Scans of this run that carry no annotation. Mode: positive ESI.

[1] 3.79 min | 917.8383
mz,intensity
208.1472,152
288.2570,142
343.1311,999
344.1281,283
361.1450,229
624.3569,211
630.3766,780
631.3860,314
656.3030,155
915.4483,144

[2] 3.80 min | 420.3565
mz,intensity
138.0883,411
154.1205,431
170.1158,597
188.0513,815
310.2347,629
343.1312,999
388.2292,399
398.2462,368
404.2454,714
414.1586,375

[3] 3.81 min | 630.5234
mz,intensity
310.2341,114
322.2316,56
340.2459,97
343.1290,999
344.1378,129
345.1324,76
361.1520,66
456.2494,52
555.7625,47
587.2957,48

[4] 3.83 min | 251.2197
mz,intensity
109.1020,824
123.0971,935
143.9700,904
171.0420,824
182.0721,872
203.0905,999
220.1284,857
232.0723,840
249.1758,840
249.1965,904

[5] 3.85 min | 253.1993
mz,intensity
75.0300,107
123.0817,127
149.1213,153
157.0775,119
164.0727,107
177.1305,102
191.1151,107
193.1191,117
214.1234,121
251.1627,999

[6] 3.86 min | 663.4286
mz,intensity
301.1861,162
310.2317,362
343.1297,999
344.1316,234
345.1360,169
391.1487,174
515.6028,211
624.3627,489
642.3686,317
643.3776,153

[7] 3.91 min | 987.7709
mz,intensity
328.1236,189
343.1269,999
344.1294,461
508.1659,213
528.1228,237
601.3891,209
655.3696,369
663.2779,245
696.2489,261
984.4146,321

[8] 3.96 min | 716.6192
mz,intensity
199.0532,534
291.2455,223
337.1133,266
440.2544,199
664.4147,195
672.3002,246
676.2923,197
682.4432,999
683.4501,683
684.4622,393

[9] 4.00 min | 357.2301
mz,intensity
155.0640,355
170.0703,316
261.1453,339
273.7538,305
280.1086,361
314.1874,588
323.0824,305
336.6603,316
355.1350,633
355.1882,999

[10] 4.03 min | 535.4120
mz,intensity
183.0375,433
262.1129,375
343.1245,605
395.7591,586
483.2284,369
485.7820,388
493.1384,553
495.1444,407
497.1383,426
533.3680,999

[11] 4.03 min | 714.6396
mz,intensity
199.0543,620
355.1252,213
422.2442,296
423.2286,225
440.2565,205
665.4286,249
682.4438,999
683.4540,549
684.4408,261
689.2851,203

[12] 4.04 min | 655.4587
mz,intensity
343.1302,873
343.7367,111
344.1347,262
357.1459,999
358.1510,292
359.1382,155
361.2311,170
379.2401,190
638.4497,122
638.5054,148

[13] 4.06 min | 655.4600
mz,intensity
343.1295,986
344.1312,229
345.1274,191
355.1327,134
357.1462,999
358.1527,275
359.1466,129
361.1394,204
361.2238,180
362.2362,143

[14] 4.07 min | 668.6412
mz,intensity
276.2258,98
343.1244,172
357.1461,999
358.1466,237
369.1441,180
375.1519,95
471.3175,103
563.4363,96
581.4587,106
650.4675,93

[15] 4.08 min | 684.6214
mz,intensity
201.0682,802
227.0486,336
276.2323,596
357.1467,371
407.2361,982
424.2623,999
630.4268,671
648.4379,685
666.4533,742
682.4441,458

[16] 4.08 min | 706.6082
mz,intensity
281.1526,418
333.2546,587
357.1448,505
369.1370,500
378.1981,378
395.4080,453
444.2625,430
662.4504,999
663.4633,447
703.3008,360

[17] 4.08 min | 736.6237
mz,intensity
107.9704,425
351.1558,390
357.1403,418
371.1287,383
462.2483,539
538.2955,914
660.4401,999
661.4526,645
705.4257,539
710.3826,475

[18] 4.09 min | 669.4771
mz,intensity
276.2303,132
295.1698,75
343.1345,97
357.1455,999
358.1476,210
359.1441,91
361.1413,93
371.1599,83
663.2703,90
667.3807,75

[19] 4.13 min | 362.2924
mz,intensity
159.0769,327
228.0885,309
243.1083,333
250.1143,303
321.1078,339
321.1481,999
330.1928,297
335.2345,351
343.6955,999
352.6982,485

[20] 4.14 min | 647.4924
mz,intensity
324.7217,314
325.2200,212
325.7237,122
335.1638,999
336.1720,153
337.1622,150
338.1447,129
353.1722,377
361.2543,177
645.3419,159

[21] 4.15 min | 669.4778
mz,intensity
139.0491,49
295.1699,73
339.2616,58
340.2578,55
343.1312,47
343.7000,175
357.1461,999
358.1494,245
359.1435,90
375.1612,96

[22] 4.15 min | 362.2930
mz,intensity
142.9478,352
242.1442,394
291.9309,366
309.1051,401
309.9523,394
313.6594,436
343.6900,683
352.6994,999
353.7012,359
360.2376,394

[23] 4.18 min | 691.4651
mz,intensity
250.1795,164
251.1801,134
357.1448,999
358.1482,220
359.1466,112
363.2611,179
419.1988,120
603.4469,193
687.4646,329
688.4578,233

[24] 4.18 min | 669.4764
mz,intensity
323.1721,47
343.6917,52
357.1455,999
358.1473,161
359.1454,170
361.7069,53
362.2049,62
364.2104,41
375.1494,117
506.2389,40

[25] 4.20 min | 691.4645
mz,intensity
250.1793,227
277.2350,179
357.1456,999
358.1486,233
359.1400,177
363.2695,179
428.1786,184
437.1761,222
603.4456,193
687.4595,535

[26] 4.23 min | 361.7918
mz,intensity
197.0788,215
280.1556,224
329.6797,221
343.6973,999
344.1934,208
344.7020,231
352.7025,557
353.2002,403
353.7034,256
359.1443,480

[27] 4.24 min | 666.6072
mz,intensity
122.1037,42
335.1606,63
343.6907,44
357.1466,999
358.1494,180
375.1589,59
424.2605,52
451.2823,47
546.7277,43
648.4346,42

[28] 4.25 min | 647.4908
mz,intensity
154.1216,102
192.1900,93
299.1631,93
316.2201,100
335.1641,999
336.0368,100
336.1660,313
353.1743,468
354.1763,121
355.1795,97

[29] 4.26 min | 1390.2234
mz,intensity
241.1824,55
611.1648,44
649.4342,43
703.8577,45
706.4438,999
707.4429,502
707.5863,47
708.4461,179
709.4425,62
767.3900,44

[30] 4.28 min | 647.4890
mz,intensity
130.0890,92
205.0838,90
220.0315,88
324.7188,112
335.1642,999
336.1690,454
353.1715,160
354.1871,163
520.8360,118
601.3748,94

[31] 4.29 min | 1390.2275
mz,intensity
395.4036,25
693.3028,25
706.4410,999
706.5448,41
707.4460,406
708.4442,170
709.4418,58
710.4525,35
732.3263,25
1054.2769,30

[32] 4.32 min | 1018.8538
mz,intensity
167.0889,280
357.1436,874
685.3185,370
691.3126,714
691.3904,315
692.3224,370
706.4405,999
707.4476,370
987.5226,330
988.5477,365

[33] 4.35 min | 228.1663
mz,intensity
110.0607,444
128.9478,392
130.1573,540
140.1074,999
163.1259,451
182.0889,414
190.0471,444
192.1359,599
206.0399,436
221.1342,466

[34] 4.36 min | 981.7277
mz,intensity
317.2368,37
343.6977,31
357.1458,999
358.1508,207
361.7051,36
375.1558,42
376.1627,36
669.3224,149
670.3298,54
684.4653,51

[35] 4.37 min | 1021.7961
mz,intensity
357.1484,368
358.1497,258
691.3041,281
692.3061,132
706.4482,277
707.4438,173
708.3214,145
989.5266,318
1019.4493,454
1019.5433,999

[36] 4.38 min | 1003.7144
mz,intensity
269.1515,105
357.0576,113
357.1456,999
358.1557,174
359.1400,148
691.3056,764
692.3109,328
693.2925,225
834.4725,168
967.5715,144

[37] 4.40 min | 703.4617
mz,intensity
350.2075,254
351.2123,165
419.2325,312
444.2608,223
506.2621,296
575.4539,153
619.4086,461
620.4086,163
662.4558,999
663.4583,519

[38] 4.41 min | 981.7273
mz,intensity
357.1451,999
358.1480,209
359.1349,82
375.1555,79
508.7992,58
669.3226,147
670.3304,66
671.3387,72
977.5653,61
978.5648,95

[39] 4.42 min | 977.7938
mz,intensity
173.0839,33
210.1304,36
357.1461,999
358.1496,245
375.1604,70
437.7191,34
669.3215,274
670.3198,87
974.5030,41
975.5422,61

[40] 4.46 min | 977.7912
mz,intensity
255.9456,46
357.1469,999
358.1500,197
375.1700,61
508.8002,51
547.4875,46
595.8163,46
669.3273,110
804.8208,54
820.7853,46

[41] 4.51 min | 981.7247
mz,intensity
127.1330,56
310.3771,55
357.1453,999
358.1495,198
376.1526,53
655.8763,60
669.3230,178
703.3257,91
815.3153,47
978.5652,255

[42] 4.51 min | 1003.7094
mz,intensity
355.1599,105
357.1438,612
358.1527,155
415.5059,111
591.1476,105
688.8720,134
691.3049,999
692.3094,201
693.2976,182
695.3606,105

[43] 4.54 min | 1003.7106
mz,intensity
336.1617,139
357.1462,805
358.1469,122
359.1486,220
691.3013,999
692.3045,479
694.2988,168
697.3808,126
952.3091,124
1001.5519,128

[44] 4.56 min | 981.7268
mz,intensity
330.3387,53
357.1438,999
358.1488,280
359.1283,104
487.1009,55
537.2599,62
669.3221,148
671.3100,67
977.5654,106
979.5774,103

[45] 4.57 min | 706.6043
mz,intensity
333.2573,111
357.1447,122
369.1344,123
419.2374,104
444.2609,133
506.2679,178
619.4125,170
662.4451,289
663.4526,198
704.4269,999

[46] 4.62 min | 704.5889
mz,intensity
333.2483,397
357.1443,467
417.2111,495
617.3948,677
618.3910,439
619.4000,411
660.4356,999
661.4321,439
662.4446,677
664.4569,584

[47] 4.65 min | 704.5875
mz,intensity
348.1893,626
358.1505,487
371.1664,533
417.2113,362
421.2405,445
506.2699,352
617.3911,455
660.4336,999
662.4490,517
663.4480,430

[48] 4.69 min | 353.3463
mz,intensity
127.0775,185
160.0960,138
177.1638,136
185.0243,313
313.1805,999
314.1871,217
322.0984,173
324.2126,150
331.1925,444
332.1949,168

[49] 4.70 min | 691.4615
mz,intensity
172.1140,131
271.1350,80
357.1463,999
358.1467,246
359.1514,143
410.2456,90
423.7381,87
490.7858,84
634.1285,96
688.4274,93

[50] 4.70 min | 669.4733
mz,intensity
239.0994,48
352.6998,50
357.1464,999
358.1493,282
359.1447,98
365.0225,50
375.1585,115
425.1361,48
610.8885,49
666.3965,57

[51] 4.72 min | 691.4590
mz,intensity
141.0731,155
154.1448,155
357.1435,999
358.1511,220
359.1495,220
371.1600,195
523.2585,169
524.5657,172
685.4116,160
689.3445,163

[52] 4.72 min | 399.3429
mz,intensity
95.9248,93
114.1255,346
170.1174,184
186.1482,100
188.0532,213
239.1724,93
357.1450,999
358.1496,348
385.1500,100
392.7439,95

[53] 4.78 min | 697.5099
mz,intensity
173.0950,120
214.7952,103
371.1617,999
372.1634,308
374.1332,103
405.1717,144
432.1803,118
493.1195,118
517.7776,120
694.4726,220

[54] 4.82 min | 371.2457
mz,intensity
107.0508,248
228.9955,248
286.1982,298
314.1003,260
327.1995,344
328.2000,999
345.2045,487
345.7159,256
346.2150,596
347.2049,605

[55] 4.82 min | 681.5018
mz,intensity
201.0669,283
227.0481,245
357.1439,641
359.1405,217
371.1607,999
407.2357,465
424.2657,323
425.2450,346
479.2249,182
565.3028,182

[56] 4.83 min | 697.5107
mz,intensity
201.0660,116
226.9494,88
361.1659,97
371.1608,999
372.1666,478
373.1678,191
421.2508,98
424.2670,120
680.4726,98
681.4713,105

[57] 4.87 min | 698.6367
mz,intensity
151.1157,56
181.0517,57
201.0674,87
227.0493,71
237.0386,62
371.1606,999
372.1641,182
373.1606,159
662.4442,73
696.4199,74

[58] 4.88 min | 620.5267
mz,intensity
308.7849,706
317.1598,543
363.1800,554
389.1743,586
435.2377,999
435.2755,673
449.2531,532
453.3750,554
617.0703,955
618.3702,716

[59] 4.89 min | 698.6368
mz,intensity
184.0407,46
371.1622,999
372.1648,269
373.1585,136
374.1600,35
644.4401,93
645.4468,58
662.4510,87
664.4450,38
680.4721,32

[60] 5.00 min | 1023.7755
mz,intensity
303.1459,36
352.2430,72
371.1622,999
372.1624,199
373.1593,47
697.3582,158
697.4294,46
698.3482,46
699.3449,44
715.3900,39

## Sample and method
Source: Cyanobacteria
Mass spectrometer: maXis
Preparation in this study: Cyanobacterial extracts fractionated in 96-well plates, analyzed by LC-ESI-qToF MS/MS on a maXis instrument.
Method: LC-ESI-qToF MS/MS, maXis
Project: Cyanobacteria
Accession: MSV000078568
